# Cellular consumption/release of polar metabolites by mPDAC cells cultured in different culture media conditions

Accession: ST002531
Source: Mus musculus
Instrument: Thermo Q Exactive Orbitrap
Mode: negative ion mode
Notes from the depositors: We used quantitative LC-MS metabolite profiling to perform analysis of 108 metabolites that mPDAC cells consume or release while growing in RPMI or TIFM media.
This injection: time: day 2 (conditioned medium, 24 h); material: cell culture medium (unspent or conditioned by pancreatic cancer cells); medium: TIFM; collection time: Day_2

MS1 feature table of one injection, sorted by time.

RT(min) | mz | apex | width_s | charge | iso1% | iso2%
8.05 | 105.003 | 3.5e4 | 37 | - | - | -
8.05 | 388.001 | 3.0e4 | 5 | - | - | -
8.07 | 230.988 | 2.1e5 | 100 | - | - | -
8.07 | 164.075 | 1.8e5 | 13 | - | - | -
8.07 | 159.491 | 7.9e4 | 11 | - | - | -
8.07 | 257.005 | 6.0e4 | 16 | - | - | -
8.07 | 238.130 | 5.8e4 | 33 | - | - | -
8.07 | 281.040 | 3.0e4 | 6 | - | - | -
8.07 | 194.060 | 2.7e4 | 5 | - | - | -
8.07 | 116.026 | 2.1e4 | 80 | - | - | -
8.09 | 394.213 | 2.0e5 | 22 | - | - | -
8.09 | 136.053 | 1.3e5 | 6 | - | - | -
8.09 | 463.884 | 6.0e4 | 5 | - | - | -
8.09 | 314.120 | 4.4e4 | 6 | - | - | -
8.09 | 192.244 | 4.0e4 | 19 | - | - | -
8.09 | 115.973 | 3.6e4 | 7 | - | - | -
8.09 | 124.002 | 3.5e4 | 6 | - | - | -
8.09 | 411.494 | 3.5e4 | 8 | - | - | -
8.11 | 236.006 | 2.4e5 | 27 | - | - | -
8.11 | 156.059 | 1.4e5 | 6 | - | - | -
8.11 | 423.984 | 9.8e4 | 6 | - | - | -
8.11 | 261.086 | 8.8e4 | 13 | - | - | -
8.11 | 91.950 | 7.6e4 | 12 | - | - | -
8.11 | 323.050 | 6.5e4 | 8 | - | - | -
8.11 | 218.072 | 6.5e4 | 18 | - | - | -
8.11 | 184.704 | 6.4e4 | 13 | - | - | -
8.11 | 156.028 | 5.4e4 | 15 | - | - | -
8.11 | 241.096 | 5.4e4 | 13 | - | - | -
8.11 | 74.220 | 4.7e4 | 13 | - | - | -
8.11 | 74.023 | 4.7e4 | 13 | - | - | -
8.11 | 92.471 | 4.6e4 | 19 | - | - | -
8.11 | 282.003 | 4.2e4 | 7 | - | - | -
8.11 | 436.952 | 4.2e4 | 16 | - | - | -
8.11 | 152.923 | 4.1e4 | 16 | - | - | -
8.11 | 205.874 | 3.5e4 | 8 | - | - | -
8.11 | 340.783 | 3.5e4 | 13 | - | - | -
8.13 | 156.068 | 2.2e5 | 14 | - | - | -
8.13 | 255.235 | 2.1e5 | 85 | - | - | -
8.13 | 156.094 | 1.5e5 | 14 | - | - | -
8.13 | 184.063 | 1.0e5 | 41 | - | - | -
